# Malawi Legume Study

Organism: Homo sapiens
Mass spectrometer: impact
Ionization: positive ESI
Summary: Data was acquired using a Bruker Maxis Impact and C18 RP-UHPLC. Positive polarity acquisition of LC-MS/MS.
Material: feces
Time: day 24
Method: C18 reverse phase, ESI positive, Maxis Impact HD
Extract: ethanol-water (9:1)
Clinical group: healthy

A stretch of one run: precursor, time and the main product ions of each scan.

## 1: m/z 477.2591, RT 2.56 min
477.2608/10000
175.0751/1855
459.2752/1698
420.1628/1353
358.1751/1321
167.0710/1257
316.9987/1257
403.8541/1226
401.9740/1195
311.1815/1132
319.9279/1132
295.1953/1100
148.0730/1069
155.0016/1069
257.0753/1006
415.9846/1006
272.9479/975
435.0724/944

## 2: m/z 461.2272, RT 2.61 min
461.2281/10000
137.0597/1731
415.2293/1705
365.0429/1215
86.1032/1188
285.1183/1033
398.1954/982
398.2237/982
443.2046/905
363.9557/853
361.2232/801
156.0819/775
270.0809/750
276.1549/750
277.1200/750
393.8600/750
398.8579/750
433.1471/750

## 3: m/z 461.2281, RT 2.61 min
461.2307/10000
443.2180/1155
458.1948/812
327.1325/715
285.1104/688
238.0674/619
325.0533/578
267.1060/536
216.0749/523
419.0052/523
365.9041/482
382.9482/468
385.2653/468
437.1435/454
258.1125/440
290.1321/440
398.1992/440
415.2252/440

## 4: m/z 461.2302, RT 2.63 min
461.2281/10000
285.1212/1493
459.2107/1276
398.1985/1074
415.2209/1040
292.8236/772
323.9648/755
333.0359/688
140.0730/671
196.1075/671
405.1045/638
443.1997/621
423.2659/604
426.1893/554
436.2150/554
372.0170/537
318.1608/520
215.1458/503

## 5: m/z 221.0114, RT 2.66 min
169.0155/10000
194.0871/8398
199.0305/7002
211.0314/6602
84.9602/6201
170.0219/5601
179.0264/5601
196.0659/5400
192.9946/5000
187.0182/4800
212.0589/4600
120.9808/4399
205.1366/4399
217.0675/4399
102.9741/4199
215.0499/4199
91.0538/3999
147.0393/3799

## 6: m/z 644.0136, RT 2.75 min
644.0110/10000
641.0108/2661
180.1010/1404
260.0835/1257
602.0264/1257
295.0171/994
284.0534/965
229.0469/906
355.0246/906
241.0271/818
344.0150/818
492.9561/818
539.9960/818
570.4269/818
281.9622/789
306.8384/789
496.5401/789
232.0713/760

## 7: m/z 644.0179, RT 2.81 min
640.9937/10000
356.0710/6923
371.9722/6728
355.9991/6344
511.9072/5959
414.0766/5574
449.1196/5574
393.9625/5192
504.1569/5192
560.2125/5192
603.2003/5192
380.0445/5000
326.9859/4808
619.1181/4808
307.0521/4615
571.8959/4615
614.1907/4615
641.4924/4615

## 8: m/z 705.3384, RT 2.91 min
323.0935/10000
644.0157/7725
705.3476/6978
439.1909/3652
422.1544/2006
622.0239/1677
280.0652/1317
617.2388/1317
683.9526/1257
256.0608/1078
324.1535/1078
618.2474/1078
589.2512/1048
293.1658/1018
439.1559/1018
83.0623/988
583.0823/958
201.1264/898

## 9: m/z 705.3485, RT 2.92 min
644.0127/10000
705.3473/7344
323.0919/4272
422.1647/2373
439.1851/2120
324.0960/1550
644.9976/1266
263.0714/1218
201.0549/775
440.1895/696
277.0894/665
622.0433/649
256.0589/617
181.1080/538
411.1863/522
604.0608/522
137.0541/506
323.1666/490

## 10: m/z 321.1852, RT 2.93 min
196.0993/10000
303.1678/1862
126.0906/1077
212.0516/1022
321.1886/876
233.0508/712
197.0856/657
136.0749/620
261.1597/602
304.1581/602
196.1332/566
318.6863/529
194.0877/511
241.0649/511
273.1572/511
106.0606/493
261.3237/493
178.0817/475

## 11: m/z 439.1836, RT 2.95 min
439.1856/10000
422.1566/3228
137.0628/1675
297.1085/1404
423.0829/1207
246.0740/1108
296.9494/1059
217.1398/1035
323.0909/985
343.7221/936
201.0548/887
182.0935/862
400.2617/862
288.1293/837
351.0764/837
364.0969/837
424.1720/837
266.0872/788

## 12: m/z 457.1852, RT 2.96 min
332.0994/10000
167.0657/2335
333.1021/1776
332.0555/1611
213.1657/1349
455.2449/1349
200.0916/1250
229.0679/1184
150.0660/1151
246.0939/1151
315.0861/1151
220.1449/1118
418.4722/1053
164.0733/954
366.8745/954
314.0758/921
450.0363/921
215.0669/888

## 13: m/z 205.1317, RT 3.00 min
205.1334/10000
178.1190/1671
179.1268/1096
120.0454/1041
162.0953/1041
192.0471/931
176.9757/876
185.0778/822
186.0699/822
84.9591/685
144.1246/657
186.9618/657
151.1081/603
163.0093/603
172.9802/603
90.9486/575
158.0562/575
105.0331/493

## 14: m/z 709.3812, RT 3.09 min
709.3856/10000
250.1435/1707
267.1732/1116
626.5286/875
386.1999/788
705.8586/788
289.1646/766
371.1598/766
397.9614/766
571.7332/744
592.0106/744
657.6813/744
707.3922/744
639.1883/700
646.0451/700
125.8686/657
167.0641/657
285.1135/657

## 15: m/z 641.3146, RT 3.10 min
641.3161/10000
220.1343/5137
602.0521/4595
177.0557/3875
622.0320/3784
411.0114/3604
517.9987/3154
578.7235/3064
465.4781/2974
638.3712/2974
287.9492/2883
569.3137/2883
478.9521/2793
265.1554/2703
268.1442/2703
525.2151/2703
359.3987/2522
564.1154/2522

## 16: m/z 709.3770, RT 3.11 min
709.3825/10000
327.1229/1814
399.1987/1283
219.0669/1217
640.6020/995
443.2211/952
268.1726/907
439.8697/907
613.1039/907
432.1360/885
706.3593/885
371.1867/818
707.3559/775
285.1216/752
402.0572/752
595.5314/752
167.0094/730
705.9821/730

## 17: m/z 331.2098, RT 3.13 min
331.2127/10000
149.0633/2869
329.1946/639
229.0478/614
215.2719/526
311.0514/501
326.2511/426
248.0703/414
272.1752/401
255.1982/388
281.1580/376
137.0583/363
237.9164/363
136.9288/351
276.2368/351
103.0525/338
247.0887/338
161.0995/326

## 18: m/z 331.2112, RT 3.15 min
331.2105/10000
149.0608/2288
329.1981/1371
263.0818/510
255.0623/476
293.2212/464
311.0935/408
291.1191/396
126.0929/385
286.8842/385
305.1983/385
170.9773/363
185.0252/363
200.9885/363
274.9485/363
263.8899/328
271.8759/317
79.0507/306

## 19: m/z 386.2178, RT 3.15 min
261.1331/10000
243.1180/3438
260.1341/2544
217.0998/2406
200.0982/1787
201.1120/1649
244.1069/1375
151.9463/1272
194.0592/1272
359.1147/1203
383.6705/1168
105.0339/1134
220.0631/1134
227.0058/1100
262.1314/997
269.0158/997
329.2557/997
341.0015/997

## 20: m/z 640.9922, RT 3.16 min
466.0469/10000
563.1152/9747
571.4725/9234
272.1541/8209
115.0837/7949
157.0070/7437
429.9242/7437
584.1498/7437
624.5838/7183
638.7037/7183
303.0736/6924
583.0876/6924
361.0375/6671
521.1537/6671
638.3456/6671
637.2852/6411
247.0605/6158
292.1191/6158

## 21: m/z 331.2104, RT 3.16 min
331.2094/10000
149.0566/1412
329.1849/699
196.9455/518
131.9727/479
203.0556/466
206.0485/466
245.2622/466
327.1329/428
97.1052/402
202.9450/388
241.1210/388
146.9987/376
175.9632/376
131.1069/363
190.8729/363
220.1353/350
116.9979/337

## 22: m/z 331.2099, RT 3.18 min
331.2101/10000
149.0597/2321
329.1884/1440
315.6738/860
318.0679/720
302.8727/700
240.0808/640
123.0830/620
280.0537/620
186.9495/600
205.7684/600
243.1674/600
326.9871/600
177.0018/580
321.0752/580
184.0867/560
236.1257/560
244.1372/560

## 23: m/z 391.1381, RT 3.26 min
355.1197/10000
313.1090/5894
271.0984/2649
314.1100/1914
281.0823/1617
373.1282/1487
285.1089/873
356.1163/855
211.0718/558
253.0818/446
180.1019/409
234.1727/409

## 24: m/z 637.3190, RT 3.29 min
344.1744/10000
637.3240/9058
343.1679/5830
345.1754/2432
329.1460/1787
634.3381/1415
206.1206/1389
513.2491/1141
343.1387/1092
449.4731/1067
223.1292/968
449.0530/943
325.0735/869
343.7780/869
498.1026/869
148.0821/844
441.2610/794
470.2535/794

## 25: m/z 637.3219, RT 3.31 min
344.1729/10000
637.3252/4370
343.1685/3933
345.1771/1990
259.0726/1141
470.2524/1116
254.9329/1068
227.0639/995
285.1623/922
421.1640/874
267.0818/850
337.1285/850
341.1041/825
217.1265/801
287.9408/801
490.9736/801
192.1066/777
487.0135/777

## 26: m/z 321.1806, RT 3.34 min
303.1712/10000
168.1015/9824
321.1793/6802
196.0977/5220
293.1856/4258
150.0917/3713
178.0862/3523
275.1741/2583
126.0923/2385
108.0810/2196
136.0769/2117
169.1057/1382
304.1778/948
197.0977/822
276.1781/822
179.0894/545
83.0860/537
294.1908/498

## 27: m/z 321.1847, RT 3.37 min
168.1018/10000
321.1831/5996
303.1700/5527
196.0989/3665
108.0836/3291
275.1757/3074
293.1804/2671
136.0749/2142
178.0871/2050
150.0927/1987
83.0814/1863
126.0889/1677
233.1671/1460
132.0561/1305
273.8912/1211
319.2360/1211
179.0867/1149
197.0990/1149

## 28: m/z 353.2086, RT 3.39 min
182.0826/10000
164.0704/6030
136.0775/1550
183.0860/1071
165.0743/622
126.0953/562
351.1857/472

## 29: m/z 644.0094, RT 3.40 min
644.0161/10000
641.0152/2036
425.9195/889
397.1916/850
641.3439/771
627.3347/731
253.0902/692
303.1181/593
383.9828/593
504.2382/593
407.1208/553
420.6601/553
517.2734/553
156.1019/533
337.9857/533
451.2026/533
129.1065/514
215.0004/514

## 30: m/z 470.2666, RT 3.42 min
470.2632/10000
345.1773/3462
126.0916/1422
285.1667/1401
156.0773/1061
212.1320/1040
346.1830/934
340.1194/786
468.3106/786
160.1378/722
272.1468/722
289.1657/722
303.6706/722
148.0967/701
115.0913/679
164.9672/679
267.1613/679
438.2387/679

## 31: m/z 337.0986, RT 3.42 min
210.1147/10000
181.9799/4395
258.0216/4068
149.1319/3958
301.0119/3958
289.2440/3738
312.7348/3628
328.1550/3628
124.0771/3188
178.0722/3188
259.1272/3188
192.1016/2968
276.9615/2748
293.0063/2748
310.2208/2748
183.0142/2528
298.1630/2528
127.0981/2417

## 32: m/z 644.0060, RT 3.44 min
644.0092/10000
484.2618/1294
602.0231/914
641.3213/888
152.0653/863
247.0886/837
545.2291/837
313.1599/812
498.2747/812
444.5236/787
167.0747/762
263.0859/762
399.9287/762
327.9313/736
552.1939/736
619.1268/736
268.0771/710
411.2247/710

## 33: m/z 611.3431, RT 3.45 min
611.3414/10000
468.2437/3828
593.3278/2262
469.2575/2057
344.1713/2030
343.1681/967
609.3270/940
194.0813/927
303.1674/899
345.1769/858
594.3380/817
286.1418/654
596.3378/627
469.2068/558
347.1634/531
349.1342/531
481.1455/518
218.0844/504

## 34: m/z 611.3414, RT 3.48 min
611.3410/10000
468.2515/5195
593.3298/4802
344.1663/2854
343.1701/2627
591.3158/2090
609.3185/1694
470.2635/1666
301.1572/1582
469.2585/1469
596.3484/1469
237.9769/1328
503.1758/1215
189.0928/1158
429.1719/1074
488.5945/1074
256.1227/1045
607.9964/1045

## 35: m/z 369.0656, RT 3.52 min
369.0650/10000
273.0468/2268
241.0374/2119
350.1360/1896
332.9432/1710
331.9550/1599
257.0287/1525
339.0006/1525
352.2919/1525
196.0023/1487
351.0579/1338
175.0038/1301
221.0113/1301
245.0516/1263
349.0405/1263
325.1158/1227
129.1069/1190
303.0739/1190

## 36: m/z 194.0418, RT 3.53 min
135.0438/10000
173.0395/8210
182.0431/7879
194.0384/2914
134.8231/2185
164.0340/2185
183.0769/2119
159.1165/2053
170.9736/1987
166.0011/1920
137.0717/1854
173.0041/1854
183.9565/1854
129.0367/1788
179.9466/1788
93.0660/1656
153.9709/1656
190.0370/1656

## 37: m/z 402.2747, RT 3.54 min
402.2739/10000
195.1118/3135
400.3016/1383
303.1699/1333
246.1745/938
327.1738/914
126.0691/839
400.2685/815
303.1101/790
378.0269/790
266.1705/765
343.9572/765
371.3903/765
233.1640/716
126.0939/667
377.1489/667
137.0588/642
207.1034/642

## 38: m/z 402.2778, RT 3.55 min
402.2784/10000
194.1067/2683
162.0935/1788
277.1167/1622
239.1166/1556
377.0215/1390
366.9829/1259
142.9988/1225
150.0633/1126
205.0689/1093
266.9143/1093
391.1457/1060
291.0609/1027
372.7993/1027
133.9712/994
191.0253/994
178.0817/927
357.0901/927

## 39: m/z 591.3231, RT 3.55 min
343.1658/10000
591.3282/4412
344.1697/1853
469.2589/920
392.2047/848
532.2879/747
466.2620/718
589.3034/690
253.1706/675
345.1687/618
397.1060/560
211.0152/546
427.3345/546
470.2605/546
285.1590/503
286.1562/503
263.1267/474
467.2444/474

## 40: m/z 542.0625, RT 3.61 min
248.0103/10000
179.0488/7944
162.0199/2219
229.0114/1506
306.9999/1479
524.0594/1398
454.0068/1233
149.0132/1178
257.0163/1178
300.0176/1178
177.0357/1151
181.0497/1151
309.0197/1151
339.2320/1123
267.0313/1096
282.1324/1069
411.0115/1069
456.0057/1041

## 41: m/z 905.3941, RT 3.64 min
905.3943/10000
597.2228/353
611.2468/353
489.1921/329
376.1106/306
461.1861/288
142.9527/270
347.0880/259
258.1124/247
695.3025/241
653.2000/229
488.1952/223
593.2269/223
890.2772/218
888.4080/206
597.1885/200
817.0735/200
476.1670/194

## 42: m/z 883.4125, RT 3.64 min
323.0921/10000
883.4141/6958
617.2493/6304
439.1905/3989
315.1338/2401
422.1613/2194
324.0947/2141
589.2505/2107
618.2570/1969
291.0645/1641
250.1420/1365
298.1062/1243
265.0838/1157
137.0599/1053
299.1101/950
411.1884/933
493.1963/916
507.1959/847

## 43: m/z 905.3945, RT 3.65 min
905.3953/10000
611.2430/432
903.3870/380
890.3596/307
597.2231/286
645.2847/255
244.0872/250
705.0679/234
768.3327/229
499.0655/219
617.3641/219
715.2259/219
598.2006/193
613.2590/193
331.0619/188
787.3148/188
407.1473/182
863.7805/182

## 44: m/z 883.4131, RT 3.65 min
323.0939/10000
617.2480/5107
883.4205/3115
439.1894/3083
324.0897/2290
618.2634/1682
589.2555/1636
201.0502/1293
137.0609/1277
256.0585/1199
291.0670/1121
267.1661/950
422.1574/779
250.1469/748
575.0754/670
420.1648/638
718.1938/638
364.1824/623

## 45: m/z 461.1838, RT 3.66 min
461.1812/10000
323.0879/1333
284.0961/1077
384.6508/1077
137.0627/974
326.1532/974
379.0011/948
181.0183/897
296.9158/897
344.8844/872
364.1406/872
415.9799/872
454.7003/872
187.0107/846
402.6677/846
237.1134/820
355.1118/820
400.2565/820

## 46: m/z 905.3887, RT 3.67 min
905.3945/10000
903.3932/1161
598.2302/1036
577.9392/558
477.1908/547
366.8867/524
545.5224/490
372.0318/467
583.2142/433
817.3295/433
728.1710/421
181.0811/410
461.1650/410
903.3253/410
522.1217/399
549.7137/387
644.3694/387
723.1672/387

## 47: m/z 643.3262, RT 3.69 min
180.1024/10000
578.5235/5796
291.1774/5654
365.1685/5654
516.2220/5654
640.8571/5073
166.0836/4783
549.3074/4783
640.2231/4783
518.2303/4639
393.1015/4204
496.0041/4204
159.0840/4058
237.0128/4058
410.2123/4058
546.7021/4058
258.1928/3914
290.1099/3914

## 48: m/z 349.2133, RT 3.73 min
224.1280/10000
349.2094/5410
196.0950/4282
211.9366/948
309.1947/897
297.0091/872
197.0981/846
137.1006/795
159.0216/795
313.6647/795
168.0975/718
258.0075/718
326.2093/718
225.1363/692
329.1262/692
225.0912/667
265.9446/667
256.1386/641

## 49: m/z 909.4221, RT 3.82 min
909.4230/10000
643.2557/588
647.2208/532
186.0914/504
625.6777/504
564.2559/490
517.0850/462
540.1424/462
608.6620/462
631.9048/462
695.2490/448
809.8300/434
390.9321/420
396.9945/420
436.9917/420
558.8735/420
714.4062/420
595.3550/406

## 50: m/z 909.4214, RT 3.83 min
909.4241/10000
643.2579/1241
404.2088/856
462.9427/789
561.0854/688
622.0441/671
503.6671/654
707.5881/638
732.4633/638
667.1745/621
905.4215/604
564.2769/587
623.0458/587
362.0707/554
445.2283/554
824.7618/554
447.6560/537
465.2027/537

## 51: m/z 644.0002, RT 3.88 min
644.0096/10000
594.3302/4036
470.2446/2046
469.2461/1931
468.2587/1584
595.3829/1440
594.3733/1412
570.9145/1268
640.3711/1268
641.3840/1268
345.1809/1182
602.0123/1182
473.2092/1153
440.1190/1124
640.4013/1095
641.0060/1095
285.1531/1009
303.1705/1009

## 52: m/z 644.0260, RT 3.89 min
469.2552/10000
594.3337/9043
344.1703/3571
595.3384/2951
285.1570/2905
345.1645/2238
331.1760/1809
481.6805/1761
300.8223/1714
346.1778/1714
462.1900/1714
470.9257/1714
163.0951/1666
515.8035/1619
532.6177/1619
126.0572/1570
224.1574/1570
281.1214/1523

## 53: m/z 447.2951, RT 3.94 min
447.2897/10000
159.1136/868
445.2725/651
237.1703/635
424.1430/620
431.2010/589
349.1402/558
124.0801/527
233.1550/527
189.1311/496
273.1025/481
381.4169/450
223.0583/434
366.1786/434
185.1092/419
295.1509/419
379.1290/419
381.4595/419

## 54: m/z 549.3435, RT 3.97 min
549.3426/10000
300.1819/6196
299.1750/6099
301.1878/1545
225.1394/1241
424.2590/972
425.2575/867
253.1723/750
284.1490/738
547.3221/714
285.1627/621
302.1951/562
269.1306/550
415.3206/550
202.0873/504
226.1522/504
546.3001/492
500.0294/480

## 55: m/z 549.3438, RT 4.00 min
549.3421/10000
300.1837/7485
299.1729/5425
241.1691/1340
301.1855/1240
425.2672/964
424.2538/720
547.2662/698
225.1411/665
285.1656/554
227.1588/521
272.1556/521
423.3760/509
211.1147/498
460.9045/498
473.3330/487
529.2704/476
299.1302/465

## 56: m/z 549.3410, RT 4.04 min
549.3455/10000
300.1820/9683
299.1779/6880
301.1903/1943
425.2654/1720
271.1454/1514
424.2570/1215
426.2831/1047
227.1592/953
301.0934/860
225.1449/841
366.1354/822
325.0316/729
340.0637/692
122.0997/673
300.1451/673
115.9921/654
394.1273/654

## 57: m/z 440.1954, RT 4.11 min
177.0556/10000
145.0312/1774
186.1323/1376
217.1024/1040
438.2112/1040
154.0757/978
309.0701/978
315.0360/948
302.1603/917
149.0561/856
217.9571/856
105.0713/826
179.0595/826
308.1014/826
410.6870/826
241.0659/765
297.0937/765
331.0958/765

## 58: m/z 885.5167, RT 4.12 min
885.5107/10000
760.4286/4504
635.3451/2747
343.1649/2651
883.5330/2205
636.3453/1821
883.5071/1821
344.1703/1790
635.2831/1630
510.2509/1565
488.3637/1182
325.1212/1150
589.1451/1054
468.2375/1022
509.2429/1022
871.6472/1022
298.1905/991
762.4420/991

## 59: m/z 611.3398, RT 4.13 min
293.1844/10000
611.3373/9497
168.1005/4868
571.2640/4470
589.2723/3809
150.0920/2566
294.1924/2487
166.0898/2117
291.1637/2090
275.1772/2010
590.2787/1852
553.2558/1455
359.1927/1349
609.3196/1270
148.0758/1243
151.0945/1217
423.7458/1111
295.1908/1058

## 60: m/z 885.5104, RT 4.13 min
885.5182/10000
635.3445/1841
636.3458/1198
591.3270/972
761.4221/816
301.1634/729
680.3673/660
882.3884/642
202.0623/625
825.0162/625
883.5178/625
865.2265/608
503.2950/573
508.2975/573
883.3979/573
465.0780/555
178.0695/538
263.1964/538
